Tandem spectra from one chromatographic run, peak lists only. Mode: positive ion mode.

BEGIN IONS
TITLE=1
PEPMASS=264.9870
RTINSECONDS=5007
222.977 100
264.987 84
223.978 77
224.979 24
247.242 6
221.992 6
END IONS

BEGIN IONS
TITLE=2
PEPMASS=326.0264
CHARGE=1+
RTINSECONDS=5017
266.989 100
266.005 40
224.979 33
223.978 3
222.994 2
END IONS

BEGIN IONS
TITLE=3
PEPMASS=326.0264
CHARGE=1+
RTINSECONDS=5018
265.923 100
266.973 47
308.223 47
309.221 9
290.275 7
291.320 6
280.136 4
284.257 4
283.182 4
228.125 4
268.047 3
174.142 3
137.140 3
140.113 3
293.840 3
252.295 3
195.223 3
212.107 3
END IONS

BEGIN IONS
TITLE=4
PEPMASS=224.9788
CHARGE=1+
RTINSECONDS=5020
207.071 100
179.042 25
208.106 19
183.046 18
165.046 15
151.105 14
182.124 13
183.963 13
167.108 9
168.122 9
137.047 7
189.178 6
124.134 6
181.136 5
111.077 5
139.054 4
208.981 4
161.070 3
END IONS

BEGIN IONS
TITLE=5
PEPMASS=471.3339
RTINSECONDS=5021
453.438 100
454.419 63
411.212 48
386.393 36
387.264 30
270.241 29
412.266 28
389.131 25
287.162 22
413.247 21
429.241 21
367.202 17
271.329 17
462.549 17
397.313 16
281.202 16
288.032 14
383.376 13
END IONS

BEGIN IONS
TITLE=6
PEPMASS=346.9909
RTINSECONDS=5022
329.196 100
287.178 30
289.055 25
330.344 17
141.049 17
258.314 16
186.908 15
231.157 15
312.264 13
161.055 13
259.289 12
305.042 11
265.118 11
317.335 10
123.004 10
255.018 9
193.246 8
279.174 8
END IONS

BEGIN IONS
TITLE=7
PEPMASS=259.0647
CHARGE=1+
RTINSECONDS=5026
259.064 100
217.024 23
199.153 11
242.238 9
241.216 8
156.900 7
177.064 5
215.137 4
127.122 3
203.142 2
135.005 2
231.205 2
196.154 2
200.035 2
223.154 2
131.011 2
173.120 2
218.062 2
END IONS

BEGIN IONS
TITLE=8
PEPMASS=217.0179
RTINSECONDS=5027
155.036 100
173.137 74
157.051 69
199.075 64
157.976 22
200.224 14
129.064 13
182.010 12
147.088 9
181.112 9
129.989 7
133.083 6
60.014 5
158.951 5
109.138 5
114.997 4
183.131 3
123.083 3
END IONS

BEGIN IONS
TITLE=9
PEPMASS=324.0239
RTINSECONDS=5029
306.309 100
265.099 77
264.003 74
266.064 33
305.257 20
307.303 20
263.199 17
278.237 11
288.063 11
295.197 7
167.057 7
240.093 6
180.096 6
296.352 6
267.137 6
179.034 5
261.272 5
242.969 5
END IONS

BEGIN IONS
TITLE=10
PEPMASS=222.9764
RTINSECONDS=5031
205.094 100
181.940 37
176.955 25
163.061 25
181.033 22
165.080 15
147.123 14
206.203 13
123.061 11
149.058 9
195.242 9
187.091 7
98.095 6
98.929 6
207.076 6
137.063 5
180.094 5
127.115 5
END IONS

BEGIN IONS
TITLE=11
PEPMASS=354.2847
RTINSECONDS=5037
102.979 100
175.010 41
336.286 29
337.316 23
295.109 7
222.156 5
267.065 4
294.284 3
266.289 3
269.087 3
296.297 2
273.282 2
235.252 2
171.156 2
END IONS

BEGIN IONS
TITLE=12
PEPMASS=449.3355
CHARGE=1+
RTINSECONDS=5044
431.327 100
290.126 52
291.092 49
142.144 34
389.217 33
141.090 33
391.189 33
432.185 25
309.169 18
289.171 18
413.449 11
388.237 10
367.157 10
85.062 10
179.204 9
405.376 9
308.229 8
406.225 8
END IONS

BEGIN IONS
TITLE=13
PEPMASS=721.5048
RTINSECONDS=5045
703.582 100
661.609 67
704.580 23
663.469 22
184.007 18
636.307 16
685.828 15
686.662 15
660.975 14
679.219 11
594.618 10
647.596 10
597.674 9
557.290 9
595.620 9
691.685 8
662.456 8
705.558 8
END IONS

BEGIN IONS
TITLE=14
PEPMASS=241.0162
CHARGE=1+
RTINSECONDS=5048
180.957 100
181.934 71
223.210 41
205.161 10
199.077 9
224.089 5
183.055 4
197.112 4
195.215 3
169.132 3
111.057 2
123.093 2
199.950 2
185.056 2
196.153 2
135.102 2
177.151 2
END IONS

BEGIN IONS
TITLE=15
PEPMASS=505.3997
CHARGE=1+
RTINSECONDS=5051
487.557 100
445.348 38
496.869 26
488.482 24
497.528 22
447.381 20
446.283 15
417.486 13
462.359 9
459.506 8
386.309 8
423.139 7
419.143 7
411.246 6
317.256 5
443.488 5
399.016 5
351.217 5
END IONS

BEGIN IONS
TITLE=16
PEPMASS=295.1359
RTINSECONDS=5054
138.001 100
179.027 68
207.099 52
178.973 45
277.207 41
180.916 35
109.100 32
117.001 30
237.055 25
245.072 24
201.779 24
241.736 22
END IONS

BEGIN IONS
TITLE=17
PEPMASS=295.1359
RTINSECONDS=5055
277.227 100
235.091 27
179.126 14
278.214 11
237.116 11
259.273 11
239.280 7
253.203 7
249.202 7
177.099 6
193.177 6
167.087 5
207.135 5
221.246 5
123.096 4
251.316 4
236.065 4
263.241 3
END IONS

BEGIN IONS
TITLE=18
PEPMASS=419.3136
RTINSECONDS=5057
419.313 100
401.414 62
275.058 59
127.052 46
293.147 27
361.124 22
359.175 16
402.295 16
360.227 12
337.197 11
377.183 11
331.301 11
148.981 10
363.300 9
334.372 7
289.039 6
383.321 6
345.197 6
END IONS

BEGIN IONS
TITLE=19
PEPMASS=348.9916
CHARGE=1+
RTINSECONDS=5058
288.982 100
171.143 39
184.984 35
152.104 33
331.255 32
316.794 32
314.135 32
98.855 31
315.773 31
328.152 31
207.861 31
END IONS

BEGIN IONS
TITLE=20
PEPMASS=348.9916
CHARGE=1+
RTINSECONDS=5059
331.360 100
291.166 38
332.354 18
209.115 17
330.394 16
289.220 15
261.223 15
221.134 15
239.292 14
125.086 12
151.171 11
305.217 10
292.160 10
266.963 10
275.284 9
132.942 9
306.916 8
175.145 8
END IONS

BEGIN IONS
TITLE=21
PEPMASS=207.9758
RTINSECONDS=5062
207.976 100
166.087 3
190.123 3
148.113 1
166.944 1
103.871 1
98.881 1
END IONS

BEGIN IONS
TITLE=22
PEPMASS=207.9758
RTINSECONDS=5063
191.209 100
190.198 86
192.933 53
110.062 51
167.018 48
116.098 33
166.006 32
138.095 16
189.215 15
148.036 12
96.091 10
124.107 9
134.117 8
END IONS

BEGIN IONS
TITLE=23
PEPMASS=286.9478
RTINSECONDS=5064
104.965 100
269.230 41
177.109 20
228.933 18
270.083 17
227.086 12
244.172 9
205.026 8
155.065 7
245.280 7
259.260 7
187.100 6
129.110 5
82.979 5
213.239 5
246.053 4
226.098 4
251.203 4
END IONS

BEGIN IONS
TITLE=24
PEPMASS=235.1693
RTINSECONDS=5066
193.015 100
217.156 42
179.114 23
175.048 12
176.003 10
189.082 7
218.188 6
157.052 5
177.087 5
207.228 5
147.149 4
191.127 4
199.131 4
134.957 4
123.037 4
107.081 4
165.095 4
219.114 4
END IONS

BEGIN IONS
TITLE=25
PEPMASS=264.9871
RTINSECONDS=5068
222.977 100
264.987 81
223.978 77
224.979 23
247.242 6
221.993 5
END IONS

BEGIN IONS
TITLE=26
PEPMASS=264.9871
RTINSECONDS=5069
247.161 100
207.133 7
205.147 6
165.139 6
135.070 6
109.094 6
246.289 5
123.103 5
151.116 5
95.067 5
149.147 4
177.106 4
163.127 4
223.108 4
111.054 4
139.184 3
81.111 3
121.094 3
END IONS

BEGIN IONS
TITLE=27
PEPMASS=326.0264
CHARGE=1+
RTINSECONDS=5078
266.989 100
266.005 40
224.979 33
223.978 3
222.994 2
END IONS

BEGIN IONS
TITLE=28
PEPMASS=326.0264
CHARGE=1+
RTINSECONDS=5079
265.980 100
266.975 63
308.301 40
309.274 21
307.229 14
181.061 8
291.237 8
318.243 7
290.362 6
265.114 5
251.307 5
267.864 4
241.008 4
269.236 3
255.214 3
223.183 3
254.227 3
197.096 3
END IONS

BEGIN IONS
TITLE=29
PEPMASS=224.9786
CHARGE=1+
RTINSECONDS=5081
207.147 100
179.086 31
208.184 16
165.184 12
197.164 9
168.149 9
183.160 8
182.186 6
97.129 5
142.974 5
95.069 5
184.065 5
141.124 4
121.110 4
137.096 4
166.086 4
124.115 4
196.144 3
END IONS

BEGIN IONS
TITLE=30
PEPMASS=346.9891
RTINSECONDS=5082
329.188 100
289.108 49
287.076 45
301.241 20
265.028 18
303.196 17
123.067 17
209.040 15
263.087 14
330.179 12
305.070 11
235.215 10
305.954 9
222.184 9
261.091 9
203.059 9
277.285 9
290.280 8
END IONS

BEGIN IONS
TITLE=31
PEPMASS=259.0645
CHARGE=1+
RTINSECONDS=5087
199.223 100
217.123 96
241.239 60
200.001 23
231.202 23
156.971 22
149.135 20
185.152 19
159.866 18
135.057 18
165.149 17
71.103 13
184.182 13
223.099 10
155.855 9
109.112 9
161.016 9
89.068 8
END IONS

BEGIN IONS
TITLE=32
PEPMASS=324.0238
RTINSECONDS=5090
265.042 100
306.253 91
264.055 87
307.229 59
266.051 23
305.275 23
279.259 18
296.257 13
268.312 11
278.210 11
280.341 9
239.097 9
263.249 8
243.180 8
289.285 8
123.142 8
262.299 8
180.051 7
END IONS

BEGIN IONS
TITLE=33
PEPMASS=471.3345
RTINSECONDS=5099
453.337 100
411.207 59
413.276 47
454.322 42
387.158 33
331.195 22
397.214 21
386.175 17
430.240 16
271.308 16
412.344 15
383.314 12
429.287 12
455.309 12
340.325 12
371.160 12
389.133 12
270.222 12
END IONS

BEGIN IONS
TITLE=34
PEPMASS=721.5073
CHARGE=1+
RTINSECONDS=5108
703.798 100
661.536 61
184.090 49
662.509 40
637.207 29
702.972 26
704.669 23
665.573 21
517.570 19
636.246 19
685.403 19
663.612 19
547.293 18
639.139 17
687.073 17
609.613 16
595.578 15
639.757 13
END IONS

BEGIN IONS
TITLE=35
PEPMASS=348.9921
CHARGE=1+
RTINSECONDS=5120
331.257 100
289.207 21
291.042 15
267.101 13
305.239 11
307.138 7
95.124 7
332.285 6
221.250 6
261.211 5
195.246 5
264.127 5
249.281 5
179.110 5
233.113 5
163.104 5
203.150 4
308.024 4
END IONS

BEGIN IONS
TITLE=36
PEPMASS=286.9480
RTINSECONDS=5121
104.992 100
177.067 28
204.955 7
224.966 5
160.976 3
269.152 2
205.044 2
222.974 2
END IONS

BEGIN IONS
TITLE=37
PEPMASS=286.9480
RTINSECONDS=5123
105.034 100
269.258 34
177.058 33
228.863 24
204.944 23
259.115 17
227.057 14
270.123 12
219.146 11
244.887 10
210.267 9
244.130 7
213.116 7
175.064 7
202.034 7
174.118 7
149.091 7
189.059 6
END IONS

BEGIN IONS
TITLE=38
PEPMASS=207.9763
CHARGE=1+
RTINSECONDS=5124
207.976 100
166.086 4
190.123 3
98.096 2
190.158 2
148.114 2
151.124 1
148.976 1
190.087 1
117.108 1
93.858 1
162.883 1
END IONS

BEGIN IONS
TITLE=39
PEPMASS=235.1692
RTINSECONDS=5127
193.029 100
217.239 55
179.128 32
175.044 22
177.083 12
194.135 7
218.217 5
109.130 5
176.077 4
165.026 3
137.092 3
139.095 3
189.189 3
180.088 3
151.124 2
135.127 2
167.045 2
END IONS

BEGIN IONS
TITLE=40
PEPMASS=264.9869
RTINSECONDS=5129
222.977 100
264.987 83
223.978 82
224.979 26
247.242 6
221.993 5
END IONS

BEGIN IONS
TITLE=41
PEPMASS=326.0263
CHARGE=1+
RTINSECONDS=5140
265.948 100
267.070 47
308.229 38
309.172 13
307.179 9
290.172 8
268.126 7
169.126 6
284.042 6
136.946 5
194.205 5
283.167 5
241.106 5
280.291 4
251.020 4
244.092 4
238.227 4
269.302 3
END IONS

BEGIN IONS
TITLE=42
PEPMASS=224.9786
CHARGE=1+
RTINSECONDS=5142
207.112 100
179.136 25
208.158 24
183.117 21
184.000 18
168.043 13
167.160 12
189.146 11
206.142 10
122.088 7
197.190 7
151.154 7
165.008 6
123.141 6
190.204 6
164.066 5
181.196 5
150.139 5
END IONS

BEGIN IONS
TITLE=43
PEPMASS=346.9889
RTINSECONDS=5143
329.339 100
287.236 41
311.275 20
187.037 18
319.340 18
300.876 15
133.060 12
285.132 11
163.115 10
231.192 10
174.175 10
305.310 8
265.109 8
344.233 8
81.048 8
288.045 6
244.189 5
303.208 5
END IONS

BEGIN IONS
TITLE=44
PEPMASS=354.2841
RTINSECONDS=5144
103.007 100
175.126 48
336.194 34
337.272 25
294.110 10
295.050 9
296.225 9
318.266 6
266.049 6
266.985 4
319.185 4
308.201 3
232.104 3
264.118 3
310.235 3
272.177 3
198.111 2
293.099 2
END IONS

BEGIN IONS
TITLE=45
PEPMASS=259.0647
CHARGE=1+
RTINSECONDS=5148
217.197 100
242.224 90
241.207 89
157.041 62
213.204 59
185.093 43
201.141 39
177.016 35
203.260 35
218.165 33
242.932 26
199.178 25
214.090 25
143.136 24
215.132 22
200.027 22
173.016 20
135.149 20
END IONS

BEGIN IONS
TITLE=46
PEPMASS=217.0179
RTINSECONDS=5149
199.063 100
173.111 79
157.069 66
155.109 61
173.842 15
157.838 14
175.049 13
161.117 9
189.087 9
111.059 9
147.167 8
133.131 5
190.092 4
145.007 4
176.046 4
87.114 4
177.006 3
130.115 3
END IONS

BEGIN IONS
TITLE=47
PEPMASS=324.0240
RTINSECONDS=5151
306.272 100
264.104 92
265.100 76
307.214 36
180.069 22
266.158 21
288.246 16
267.121 14
301.038 10
236.106 10
282.085 9
239.056 8
181.015 7
248.280 6
289.347 6
215.033 5
251.274 5
263.324 5
END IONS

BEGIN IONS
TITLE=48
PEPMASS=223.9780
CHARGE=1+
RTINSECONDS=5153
206.199 100
164.150 82
167.137 24
178.137 24
148.026 22
165.166 18
124.119 18
179.957 18
182.109 16
183.055 15
115.989 9
96.004 7
189.010 7
201.140 6
126.139 6
181.198 5
110.100 5
193.194 4
END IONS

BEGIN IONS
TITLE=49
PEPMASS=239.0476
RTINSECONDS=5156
179.027 100
197.041 74
138.000 68
180.995 47
162.001 35
196.040 33
116.968 23
182.154 11
117.971 8
156.011 6
195.036 6
180.011 6
222.185 5
138.985 4
221.202 3
196.169 3
133.087 2
END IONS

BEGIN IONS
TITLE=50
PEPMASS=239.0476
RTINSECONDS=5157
178.967 100
197.040 50
221.184 41
195.994 13
133.056 13
222.106 9
182.102 8
194.967 6
178.164 6
203.181 5
193.054 4
177.137 3
151.109 3
125.104 3
211.169 2
89.047 2
165.139 2
180.122 2
END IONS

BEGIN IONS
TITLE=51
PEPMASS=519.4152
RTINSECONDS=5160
501.517 100
459.366 36
502.513 32
461.284 25
437.291 18
511.157 15
475.537 14
445.336 14
477.179 14
503.263 12
462.356 12
476.402 10
492.253 9
434.038 9
483.511 8
460.135 8
443.157 8
295.192 7
END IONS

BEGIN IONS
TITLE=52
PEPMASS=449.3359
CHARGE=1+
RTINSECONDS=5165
431.386 100
291.253 66
389.296 57
141.108 45
290.179 40
432.423 39
391.180 32
142.082 32
289.174 20
413.370 20
433.378 19
309.285 17
390.108 15
392.361 13
99.131 12
407.212 12
403.381 11
368.063 11
END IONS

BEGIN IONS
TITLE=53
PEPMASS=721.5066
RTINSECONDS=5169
703.804 100
661.752 80
660.846 36
702.958 35
704.755 20
433.312 19
636.353 18
685.306 17
184.060 17
421.344 16
551.990 15
478.457 15
663.733 15
679.696 14
595.723 13
597.661 12
194.872 10
705.609 10
END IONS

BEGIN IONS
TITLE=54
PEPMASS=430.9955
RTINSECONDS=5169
98.984 100
208.953 41
104.992 23
210.950 21
311.294 15
320.917 9
343.013 6
312.300 3
231.835 3
144.160 3
382.844 3
323.890 2
153.854 2
END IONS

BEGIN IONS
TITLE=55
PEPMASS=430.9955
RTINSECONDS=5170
320.969 100
318.956 40
413.433 24
349.044 18
343.073 14
412.276 12
371.305 12
370.663 9
373.250 8
208.973 7
210.984 7
320.184 6
395.398 6
105.004 5
346.188 5
414.251 5
369.300 4
372.174 4
END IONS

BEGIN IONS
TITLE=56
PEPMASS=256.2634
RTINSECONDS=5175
239.193 100
238.146 65
214.108 29
180.028 22
196.229 20
211.199 16
137.140 12
170.189 11
210.212 10
97.044 7
126.148 7
229.151 7
192.241 7
175.162 6
125.148 6
141.171 6
198.244 6
194.188 6
END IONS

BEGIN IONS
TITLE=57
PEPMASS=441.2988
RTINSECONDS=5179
381.234 100
423.328 93
315.180 39
309.200 37
383.243 36
357.176 34
424.209 32
253.176 22
353.246 22
360.090 22
359.123 22
365.380 21
295.147 19
301.197 19
397.238 19
259.187 18
398.226 17
329.300 14
END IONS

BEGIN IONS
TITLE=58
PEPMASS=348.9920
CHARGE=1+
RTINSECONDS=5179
288.982 100
266.991 34
104.992 33
175.920 32
122.035 30
235.003 28
317.954 28
97.034 27
END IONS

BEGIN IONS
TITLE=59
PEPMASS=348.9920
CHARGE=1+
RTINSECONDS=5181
331.241 100
289.168 37
291.198 27
332.331 16
307.287 13
206.015 11
313.344 10
264.129 9
267.009 9
235.179 9
279.196 8
193.214 8
179.180 7
304.313 6
302.323 6
163.086 5
123.101 5
287.341 5
END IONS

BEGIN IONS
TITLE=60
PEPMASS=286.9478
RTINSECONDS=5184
104.992 100
177.068 25
204.956 5
205.044 3
195.778 2
224.964 2
213.868 2
160.977 2
END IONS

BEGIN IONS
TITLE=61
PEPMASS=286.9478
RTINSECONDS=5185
104.957 100
269.199 40
229.148 18
177.135 16
205.012 16
270.333 11
227.187 9
228.076 9
259.299 9
204.097 9
142.144 7
187.131 7
244.016 6
245.261 5
245.949 5
201.116 5
189.158 5
226.201 5
END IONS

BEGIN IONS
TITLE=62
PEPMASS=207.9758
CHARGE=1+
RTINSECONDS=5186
207.976 100
166.086 3
190.159 2
108.894 1
END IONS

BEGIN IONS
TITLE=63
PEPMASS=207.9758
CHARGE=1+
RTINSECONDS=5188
190.173 100
166.099 89
191.127 76
167.025 57
151.050 39
180.050 18
163.136 16
153.943 13
173.178 12
192.074 11
180.793 10
162.076 5
116.026 5
167.909 3
123.091 3
164.148 2
END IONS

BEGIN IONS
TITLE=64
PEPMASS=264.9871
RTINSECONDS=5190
222.977 100
264.987 81
223.978 78
224.979 22
247.242 6
221.993 5
END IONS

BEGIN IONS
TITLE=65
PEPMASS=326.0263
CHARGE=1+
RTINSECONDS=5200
266.026 100
267.043 48
308.377 40
307.339 24
309.318 13
284.206 12
280.949 6
244.208 5
123.066 4
268.045 4
285.816 4
294.303 4
179.125 3
252.960 3
251.231 3
242.247 3
83.006 3
183.168 3
END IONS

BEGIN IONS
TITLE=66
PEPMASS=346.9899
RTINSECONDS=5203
329.235 100
289.226 40
265.045 34
287.284 32
311.320 26
187.015 26
301.237 24
330.309 17
203.218 15
227.223 15
345.241 14
305.014 14
205.208 13
303.197 12
151.081 11
259.118 11
285.217 10
161.981 10
END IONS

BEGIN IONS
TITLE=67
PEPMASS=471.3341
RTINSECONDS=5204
453.471 100
411.323 54
454.315 50
413.452 35
427.386 34
283.101 29
271.314 25
412.238 24
397.405 22
387.221 22
287.072 21
383.373 20
352.974 20
330.277 16
347.686 15
389.105 15
389.982 14
339.286 14
END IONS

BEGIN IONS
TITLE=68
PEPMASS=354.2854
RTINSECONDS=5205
103.027 100
175.043 59
337.312 54
336.312 32
294.218 7
277.213 6
267.247 5
318.365 4
296.221 4
313.123 4
326.283 3
296.995 3
310.338 3
273.135 3
181.141 2
287.065 2
222.181 2
244.026 2
END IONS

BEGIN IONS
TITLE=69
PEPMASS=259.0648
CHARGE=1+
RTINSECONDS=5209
217.049 100
242.260 84
241.270 82
199.193 34
156.884 30
185.205 29
200.112 21
231.131 17
223.105 16
175.190 16
216.132 15
214.086 14
195.172 13
177.092 11
201.179 11
178.020 11
172.931 10
174.111 8
END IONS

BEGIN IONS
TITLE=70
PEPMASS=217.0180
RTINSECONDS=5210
157.051 100
173.039 84
199.015 77
154.968 57
175.012 29
157.994 20
200.060 18
189.161 11
181.059 9
105.095 8
183.076 6
159.159 5
138.998 5
197.182 5
115.071 4
132.974 4
160.974 4
86.996 3
END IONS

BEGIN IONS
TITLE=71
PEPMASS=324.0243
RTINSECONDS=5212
263.947 100
306.217 79
264.992 73
266.053 23
307.127 12
209.897 10
305.279 10
179.962 8
235.204 8
282.332 8
267.204 7
280.206 7
237.147 6
236.151 6
294.353 6
242.267 5
194.096 5
238.988 5
END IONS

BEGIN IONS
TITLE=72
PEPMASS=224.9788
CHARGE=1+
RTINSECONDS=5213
207.156 100
179.132 21
168.146 19
165.019 17
183.076 16
208.165 15
189.146 13
182.223 10
183.965 8
123.081 7
197.094 6
151.125 6
155.016 5
166.157 5
124.112 4
99.030 4
181.040 4
118.925 4
END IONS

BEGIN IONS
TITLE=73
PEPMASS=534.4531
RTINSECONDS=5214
517.497 100
474.428 82
449.109 35
475.498 34
525.426 32
477.205 27
453.362 25
476.431 22
499.482 19
452.326 18
498.780 16
371.018 15
348.940 14
395.302 13
471.437 13
460.475 13
488.711 12
450.268 12
END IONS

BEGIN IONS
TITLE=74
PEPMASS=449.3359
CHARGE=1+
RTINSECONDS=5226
431.321 100
291.220 39
290.091 33
141.144 32
389.166 29
432.293 23
391.192 19
289.264 18
142.126 16
308.198 14
85.094 12
403.364 12
309.286 10
390.186 9
433.202 9
413.347 8
404.669 6
361.441 6
END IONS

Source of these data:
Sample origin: Homo sapiens
Acquired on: LTQ Orbitrap Velos
Material: Calu-3 2B4 cells
Time: 7 hours
Treatment: MERS-CoV expressing RFP infection
Method: lipidomics, positive mode
Study: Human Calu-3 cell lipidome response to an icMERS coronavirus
